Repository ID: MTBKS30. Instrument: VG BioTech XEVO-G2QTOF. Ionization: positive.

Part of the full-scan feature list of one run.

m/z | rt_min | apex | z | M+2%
274.142 | 11.40 | 5.0e2 | - | -
567.427 | 11.40 | 6.3e2 | - | -
1216.587 | 11.40 | 4.9e2 | - | -
611.300 | 11.41 | 3.5e2 | - | -
1216.566 | 11.41 | 5.0e2 | - | -
693.234 | 11.41 | 5.0e2 | - | -
657.285 | 11.41 | 3.9e2 | - | -
224.161 | 11.41 | 3.4e2 | - | -
640.290 | 11.41 | 8.6e2 | - | -
648.243 | 11.41 | 5.0e2 | - | -
641.284 | 11.41 | 3.6e2 | - | -
274.138 | 11.41 | 5.7e2 | 2 | -
611.318 | 11.41 | 4.7e2 | - | -
623.281 | 11.42 | 9.6e2 | - | -
693.228 | 11.42 | 4.1e2 | - | -
621.262 | 11.42 | 3.9e2 | - | -
638.272 | 11.42 | 7.5e2 | - | -
671.276 | 11.42 | 4.3e2 | - | -
354.403 | 11.42 | 3.5e2 | - | -
610.298 | 11.45 | 3.7e2 | - | -
351.195 | 11.45 | 4.5e2 | - | -
224.163 | 11.46 | 5.7e2 | - | -
365.170 | 11.46 | 4.5e2 | - | -
289.143 | 11.46 | 7.0e2 | - | -
525.221 | 11.46 | 6.2e2 | - | -
235.178 | 11.46 | 3.9e2 | - | -
335.197 | 11.46 | 5.6e2 | - | -
281.293 | 11.47 | 6.3e2 | 1 | -
363.154 | 11.47 | 3.5e2 | - | -
606.277 | 11.47 | 8.8e2 | - | -
525.242 | 11.47 | 4.0e2 | - | -
142.123 | 11.47 | 6.6e2 | - | -
254.155 | 11.48 | 5.2e2 | - | -
354.404 | 11.48 | 5.5e2 | - | -
285.294 | 11.48 | 3.6e2 | - | -
431.235 | 11.48 | 5.3e2 | - | -
436.344 | 11.48 | 4.5e2 | - | -
349.188 | 11.48 | 4.3e2 | - | -
207.159 | 11.49 | 4.4e2 | - | -
349.176 | 11.49 | 5.4e2 | - | -
130.159 | 11.49 | 8.0e2 | - | -
525.229 | 11.49 | 4.9e2 | - | -
985.644 | 11.49 | 3.5e2 | - | -
354.411 | 11.49 | 6.4e2 | - | -
167.034 | 11.49 | 8.6e2 | - | -
335.204 | 11.50 | 3.6e2 | - | -
525.218 | 11.50 | 5.5e2 | - | -
436.338 | 11.50 | 5.2e2 | - | -
365.174 | 11.50 | 4.8e2 | - | -
233.083 | 11.50 | 3.5e2 | - | -
279.159 | 11.51 | 9.6e2 | - | -
809.551 | 11.51 | 6.2e2 | - | -
985.629 | 11.51 | 4.5e2 | - | -
336.327 | 11.51 | 8.1e2 | 1 | -
153.139 | 11.51 | 7.1e2 | - | -
365.175 | 11.51 | 3.8e2 | - | -
371.315 | 11.51 | 3.6e2 | - | -
986.645 | 11.52 | 4.8e2 | - | -
207.158 | 11.52 | 3.4e2 | - | -
899.583 | 11.52 | 6.0e2 | - | -
855.581 | 11.52 | 5.2e2 | - | -
431.251 | 11.52 | 3.8e2 | 1 | -
832.643 | 11.52 | 4.3e2 | - | -
512.307 | 11.52 | 3.4e2 | - | -
409.276 | 11.53 | 6.4e2 | - | -
236.143 | 11.53 | 5.0e2 | - | -
490.295 | 11.53 | 6.1e2 | 1 | -
525.229 | 11.53 | 4.6e2 | - | -
431.234 | 11.53 | 7.6e2 | - | -
353.211 | 11.53 | 4.0e2 | - | -
855.557 | 11.53 | 4.6e2 | - | -
367.186 | 11.53 | 4.4e2 | - | -
986.647 | 11.54 | 4.1e2 | - | -
512.299 | 11.54 | 3.7e2 | - | -
124.085 | 11.54 | 3.7e2 | - | -
354.408 | 11.54 | 6.2e2 | - | -
942.633 | 11.54 | 7.1e2 | - | -
788.601 | 11.54 | 5.3e2 | - | -
371.315 | 11.54 | 4.3e2 | - | -
744.589 | 11.54 | 5.4e2 | - | -
289.145 | 11.55 | 6.2e2 | - | -
876.666 | 11.55 | 4.0e2 | - | -
281.294 | 11.55 | 6.7e2 | - | -
124.087 | 11.55 | 5.2e2 | - | -
338.342 | 11.55 | 4.7e2 | - | -
490.288 | 11.55 | 6.9e2 | 2 | -
430.240 | 11.55 | 6.4e2 | - | -
645.237 | 11.55 | 4.1e2 | 1 | -
767.511 | 11.55 | 7.1e2 | - | -
171.148 | 11.55 | 6.7e2 | - | -
409.273 | 11.56 | 5.4e2 | - | -
634.433 | 11.56 | 6.3e2 | - | -
722.515 | 11.56 | 4.9e2 | - | -
635.426 | 11.56 | 4.0e2 | - | -
289.142 | 11.56 | 6.4e2 | - | -
723.493 | 11.56 | 5.6e2 | - | -
349.181 | 11.56 | 4.0e2 | - | -
985.642 | 11.56 | 5.7e2 | - | -
855.568 | 11.56 | 7.7e2 | - | -
899.598 | 11.56 | 6.4e2 | - | -
811.537 | 11.57 | 6.1e2 | - | -
876.653 | 11.57 | 4.5e2 | 1 | -
130.162 | 11.57 | 4.0e2 | - | -
254.157 | 11.57 | 3.4e2 | - | -
942.616 | 11.57 | 8.2e2 | 1 | -
634.415 | 11.57 | 4.1e2 | - | -
657.526 | 11.57 | 3.5e2 | - | -
680.354 | 11.57 | 4.5e2 | - | -
833.635 | 11.57 | 4.1e2 | 1 | -
338.342 | 11.57 | 4.0e2 | - | -
744.579 | 11.57 | 7.8e2 | - | -
568.483 | 11.57 | 4.1e2 | - | -
744.604 | 11.58 | 3.5e2 | - | -
187.128 | 11.58 | 3.4e2 | - | -
613.509 | 11.58 | 4.7e2 | - | -
788.587 | 11.58 | 4.6e2 | - | -
789.478 | 11.58 | 4.4e2 | - | -
546.374 | 11.58 | 3.4e2 | - | -
608.295 | 11.58 | 7.3e2 | - | -
811.552 | 11.58 | 5.3e2 | - | -
869.429 | 11.58 | 5.1e2 | - | -
468.278 | 11.58 | 4.1e2 | - | -
855.569 | 11.58 | 7.2e2 | - | -
745.584 | 11.58 | 5.0e2 | - | -
899.579 | 11.58 | 4.9e2 | - | -
723.473 | 11.59 | 4.5e2 | - | -
607.284 | 11.59 | 8.0e2 | - | -
640.539 | 11.59 | 3.4e2 | - | -
788.620 | 11.59 | 6.0e2 | - | -
853.406 | 11.59 | 5.3e2 | - | -
546.384 | 11.59 | 5.1e2 | 1 | -
701.567 | 11.59 | 4.2e2 | - | -
680.361 | 11.59 | 5.2e2 | - | -
680.333 | 11.59 | 5.0e2 | - | -
723.503 | 11.59 | 4.2e2 | - | -
236.145 | 11.59 | 3.5e2 | - | -
854.595 | 11.59 | 6.5e2 | - | -
761.401 | 11.59 | 6.4e2 | - | -
635.437 | 11.59 | 6.0e2 | - | -
789.610 | 11.59 | 4.1e2 | - | -
793.576 | 11.60 | 9.4e2 | - | -
524.455 | 11.60 | 8.4e2 | - | -
747.508 | 11.60 | 5.1e2 | - | -
738.466 | 11.60 | 4.9e2 | - | -
224.166 | 11.60 | 4.1e2 | - | -
658.409 | 11.60 | 3.8e2 | - | -
569.487 | 11.60 | 3.4e2 | - | -
635.424 | 11.60 | 6.4e2 | - | -
657.536 | 11.60 | 5.8e2 | - | -
354.411 | 11.60 | 5.0e2 | - | -
508.454 | 11.60 | 5.0e2 | - | -
695.339 | 11.60 | 3.6e2 | - | -
818.553 | 11.60 | 3.4e2 | - | -
307.227 | 11.60 | 7.1e2 | - | -
821.416 | 11.60 | 6.0e2 | - | -
700.572 | 11.60 | 5.5e2 | - | -
567.442 | 11.60 | 4.7e2 | - | -
832.646 | 11.60 | 4.3e2 | - | -
608.304 | 11.60 | 4.1e2 | - | -
187.127 | 11.60 | 3.8e2 | - | -
821.404 | 11.60 | 7.0e2 | - | -
788.608 | 11.60 | 6.6e2 | - | -
546.392 | 11.60 | 6.2e2 | - | -
104.109 | 11.60 | 6.0e2 | - | -
794.562 | 11.60 | 4.3e2 | - | -
831.566 | 11.60 | 4.0e2 | - | -
781.382 | 11.60 | 8.2e2 | - | -
876.662 | 11.60 | 6.0e2 | - | -
480.433 | 11.60 | 3.9e2 | - | -
853.399 | 11.61 | 7.0e2 | - | -
281.294 | 11.61 | 5.6e2 | - | -
480.426 | 11.61 | 5.1e2 | - | -
721.367 | 11.61 | 5.0e2 | - | -
738.481 | 11.61 | 4.5e2 | - | -
899.610 | 11.61 | 4.3e2 | - | -
818.569 | 11.61 | 3.5e2 | - | -
587.457 | 11.61 | 6.8e2 | - | -
335.259 | 11.61 | 5.5e2 | - | -
747.519 | 11.61 | 3.5e2 | 1 | -
855.404 | 11.61 | 6.8e2 | - | -
761.425 | 11.61 | 6.5e2 | - | -
354.406 | 11.61 | 6.4e2 | - | -
790.551 | 11.61 | 3.8e2 | - | -
723.494 | 11.61 | 6.3e2 | - | -
508.458 | 11.61 | 5.5e2 | - | -
338.340 | 11.61 | 4.2e2 | - | -
596.509 | 11.61 | 3.6e2 | - | -
753.387 | 11.61 | 3.4e2 | - | -
524.448 | 11.62 | 7.5e2 | - | -
810.568 | 11.62 | 4.6e2 | - | -
942.607 | 11.62 | 4.2e2 | - | -
653.302 | 11.62 | 3.9e2 | - | -
502.361 | 11.62 | 6.4e2 | - | -
817.556 | 11.62 | 5.4e2 | - | -
464.434 | 11.62 | 4.4e2 | 1 | -
207.160 | 11.62 | 4.0e2 | - | -
781.374 | 11.62 | 8.5e2 | - | -
612.495 | 11.62 | 5.9e2 | - | -
854.407 | 11.62 | 3.7e2 | - | -
700.561 | 11.62 | 8.4e2 | - | -
788.623 | 11.62 | 4.2e2 | - | -
146.981 | 11.62 | 8.9e2 | - | -
524.457 | 11.62 | 6.5e2 | - | -
171.150 | 11.62 | 5.5e2 | - | -
552.478 | 11.62 | 4.3e2 | - | -
810.541 | 11.62 | 9.5e2 | 1 | -
853.546 | 11.62 | 8.8e2 | 1 | -
821.406 | 11.62 | 7.6e2 | - | -
766.544 | 11.62 | 7.5e2 | - | -
429.249 | 11.62 | 4.1e2 | - | -
524.435 | 11.62 | 3.8e2 | - | -
612.509 | 11.63 | 9.5e2 | - | -
898.598 | 11.63 | 9.1e2 | - | -
608.290 | 11.63 | 4.9e2 | - | -
899.586 | 11.63 | 4.5e2 | - | -
723.478 | 11.63 | 4.0e2 | - | -
789.469 | 11.63 | 4.2e2 | - | -
721.395 | 11.63 | 4.0e2 | - | -
658.415 | 11.63 | 3.4e2 | - | -
720.365 | 11.63 | 6.6e2 | - | -
681.349 | 11.63 | 4.7e2 | - | -
508.451 | 11.63 | 4.6e2 | - | -
546.385 | 11.63 | 6.2e2 | - | -
853.595 | 11.63 | 5.3e2 | - | -
713.341 | 11.63 | 4.3e2 | - | -
391.285 | 11.63 | 4.1e2 | - | -
831.581 | 11.63 | 4.0e2 | - | -
876.668 | 11.63 | 3.9e2 | - | -
480.424 | 11.63 | 3.8e2 | - | -
767.509 | 11.63 | 6.3e2 | - | -
832.630 | 11.63 | 5.3e2 | - | -
335.194 | 11.63 | 3.5e2 | - | -
869.408 | 11.64 | 4.5e2 | 1 | -
782.383 | 11.64 | 4.1e2 | - | -
700.554 | 11.64 | 5.9e2 | 1 | -
224.167 | 11.64 | 4.4e2 | - | -
413.306 | 11.64 | 9.6e2 | 1 | -
130.159 | 11.64 | 7.5e2 | - | -
792.576 | 11.64 | 8.8e2 | - | -
761.411 | 11.64 | 7.1e2 | - | -
525.230 | 11.64 | 3.9e2 | - | -
855.567 | 11.64 | 3.6e2 | 1 | -
335.201 | 11.64 | 3.4e2 | - | -
832.641 | 11.65 | 3.6e2 | - | -
821.394 | 11.65 | 4.9e2 | - | -
524.448 | 11.65 | 4.1e2 | - | -
788.445 | 11.65 | 4.0e2 | - | -
788.478 | 11.65 | 6.4e2 | - | -
254.155 | 11.65 | 5.4e2 | - | -
502.362 | 11.65 | 4.9e2 | - | -
899.599 | 11.65 | 4.8e2 | 1 | -
742.352 | 11.65 | 4.7e2 | - | -
767.520 | 11.65 | 4.0e2 | - | -
338.342 | 11.65 | 3.5e2 | - | -
224.165 | 11.65 | 4.1e2 | - | -
104.109 | 11.65 | 3.7e2 | - | -
723.493 | 11.65 | 3.5e2 | - | -
942.620 | 11.66 | 4.4e2 | - | -
568.478 | 11.66 | 4.1e2 | - | -
738.471 | 11.66 | 3.6e2 | 1 | -
793.410 | 11.66 | 3.4e2 | - | -
680.356 | 11.66 | 7.7e2 | - | -
490.295 | 11.66 | 3.6e2 | - | -
678.470 | 11.66 | 7.7e2 | - | -
898.616 | 11.66 | 5.2e2 | - | -
753.382 | 11.66 | 4.4e2 | - | -
656.520 | 11.66 | 3.4e2 | - | -
720.375 | 11.66 | 6.6e2 | - | -
869.433 | 11.66 | 3.5e2 | - | -
760.399 | 11.66 | 8.4e2 | - | -
941.617 | 11.66 | 6.5e2 | - | -
855.584 | 11.67 | 3.8e2 | - | -
242.286 | 11.67 | 3.9e2 | - | -
365.176 | 11.67 | 3.8e2 | - | -
741.352 | 11.67 | 6.4e2 | - | -
821.403 | 11.67 | 4.5e2 | - | -
759.435 | 11.67 | 8.4e2 | - | -
680.337 | 11.67 | 4.8e2 | - | -
656.543 | 11.67 | 3.7e2 | - | -
722.507 | 11.67 | 3.6e2 | - | -
759.392 | 11.68 | 7.5e2 | - | -
897.629 | 11.68 | 3.6e2 | - | -
788.471 | 11.68 | 6.5e2 | - | -
634.448 | 11.68 | 4.1e2 | - | -
419.319 | 11.68 | 5.1e2 | - | -
722.476 | 11.68 | 4.0e2 | 1 | -
853.588 | 11.68 | 6.8e2 | - | -
153.139 | 11.69 | 6.9e2 | - | -
354.412 | 11.69 | 5.6e2 | - | -
124.087 | 11.69 | 4.7e2 | - | -
855.569 | 11.69 | 3.8e2 | - | -
809.552 | 11.69 | 6.7e2 | - | -
809.517 | 11.69 | 5.5e2 | - | -
766.524 | 11.69 | 5.0e2 | - | -
741.345 | 11.69 | 4.4e2 | - | -
501.352 | 11.69 | 8.4e2 | - | -
811.537 | 11.69 | 3.6e2 | - | -
787.455 | 11.70 | 9.4e2 | - | -
589.398 | 11.70 | 7.0e2 | - | -
525.217 | 11.70 | 6.7e2 | - | -
677.478 | 11.70 | 5.4e2 | - | -
634.432 | 11.70 | 3.8e2 | - | -
677.440 | 11.70 | 3.7e2 | - | -
759.405 | 11.70 | 9.1e2 | - | -
721.472 | 11.70 | 5.2e2 | - | -
525.237 | 11.70 | 3.7e2 | - | -
289.146 | 11.70 | 6.9e2 | - | -
235.177 | 11.70 | 4.4e2 | - | -
525.232 | 11.70 | 7.2e2 | - | -
130.159 | 11.70 | 6.2e2 | - | -
429.239 | 11.70 | 5.1e2 | - | -
678.452 | 11.70 | 4.2e2 | 1 | -
353.205 | 11.70 | 3.4e2 | - | -
351.194 | 11.71 | 5.6e2 | - | -
224.166 | 11.71 | 4.8e2 | - | -
242.286 | 11.71 | 3.4e2 | - | -
854.566 | 11.71 | 4.3e2 | - | -
760.412 | 11.71 | 4.8e2 | - | -
365.175 | 11.71 | 4.8e2 | - | -
367.191 | 11.71 | 6.4e2 | - | -
335.201 | 11.71 | 4.3e2 | - | -
363.157 | 11.71 | 4.2e2 | - | -
236.142 | 11.71 | 3.9e2 | - | -
941.633 | 11.71 | 3.9e2 | - | -
765.527 | 11.72 | 8.4e2 | 1 | -
525.224 | 11.72 | 8.9e2 | - | -
354.408 | 11.72 | 6.0e2 | - | -
501.358 | 11.72 | 5.6e2 | - | -
721.506 | 11.72 | 4.6e2 | - | -
399.193 | 11.72 | 4.2e2 | - | -
645.244 | 11.72 | 4.1e2 | - | -
898.606 | 11.72 | 4.0e2 | - | -
429.164 | 11.72 | 3.6e2 | - | -
419.306 | 11.72 | 5.7e2 | - | -
142.120 | 11.72 | 5.0e2 | - | -
589.396 | 11.72 | 3.6e2 | - | -
369.199 | 11.72 | 3.5e2 | - | -
765.504 | 11.72 | 7.0e2 | - | -
645.255 | 11.73 | 3.9e2 | - | -
633.435 | 11.73 | 6.2e2 | - | -
645.241 | 11.73 | 3.4e2 | - | -
367.184 | 11.73 | 6.3e2 | 1 | -
545.385 | 11.73 | 5.6e2 | - | -
759.417 | 11.73 | 5.5e2 | 1 | -
853.586 | 11.73 | 5.3e2 | - | -
809.513 | 11.73 | 3.9e2 | 1 | -
335.198 | 11.74 | 7.7e2 | - | -
349.178 | 11.74 | 8.8e2 | - | -
385.196 | 11.74 | 3.6e2 | - | -
233.079 | 11.74 | 3.7e2 | - | -
104.107 | 11.75 | 5.5e2 | - | -
254.150 | 11.75 | 3.8e2 | - | -
633.442 | 11.75 | 4.9e2 | - | -
187.128 | 11.75 | 3.8e2 | - | -
207.162 | 11.75 | 3.6e2 | - | -
809.532 | 11.75 | 4.8e2 | - | -
525.239 | 11.75 | 4.8e2 | - | -
897.611 | 11.75 | 3.8e2 | - | -
607.282 | 11.75 | 3.5e2 | - | -
367.186 | 11.75 | 6.8e2 | - | -
429.242 | 11.75 | 4.2e2 | - | -
637.413 | 11.75 | 6.2e2 | - | -
142.123 | 11.75 | 5.9e2 | - | -
786.466 | 11.75 | 5.3e2 | 1 | -
351.199 | 11.75 | 4.5e2 | - | -
381.164 | 11.76 | 4.7e2 | - | -
853.582 | 11.76 | 4.6e2 | - | -
367.198 | 11.76 | 4.7e2 | - | -
224.165 | 11.76 | 4.7e2 | - | -
633.423 | 11.76 | 3.7e2 | - | -
363.155 | 11.76 | 3.9e2 | - | -
351.185 | 11.76 | 7.0e2 | - | -
637.401 | 11.76 | 6.8e2 | - | -
171.152 | 11.76 | 4.6e2 | - | -
242.283 | 11.77 | 3.5e2 | - | -
335.202 | 11.77 | 6.2e2 | 1 | -
354.407 | 11.77 | 5.2e2 | - | -
367.191 | 11.77 | 4.7e2 | - | -
785.477 | 11.78 | 7.2e2 | - | -
353.210 | 11.78 | 4.4e2 | - | -
853.558 | 11.78 | 4.2e2 | - | -
786.458 | 11.78 | 3.9e2 | - | -
367.186 | 11.78 | 5.8e2 | - | -
637.405 | 11.79 | 7.9e2 | - | -
349.179 | 11.79 | 5.2e2 | - | -
234.967 | 11.79 | 3.6e2 | - | -
289.141 | 11.80 | 7.5e2 | - | -
637.423 | 11.80 | 3.8e2 | - | -
354.411 | 11.80 | 5.9e2 | - | -
429.237 | 11.80 | 3.7e2 | - | -
236.144 | 11.80 | 3.6e2 | - | -
637.412 | 11.80 | 7.6e2 | - | -
787.496 | 11.81 | 3.7e2 | - | -
351.198 | 11.81 | 4.1e2 | - | -
638.412 | 11.81 | 3.8e2 | - | -
365.171 | 11.81 | 4.9e2 | - | -
351.192 | 11.82 | 5.5e2 | - | -
419.322 | 11.82 | 3.5e2 | - | -
335.200 | 11.82 | 5.1e2 | - | -
525.226 | 11.82 | 4.4e2 | - | -
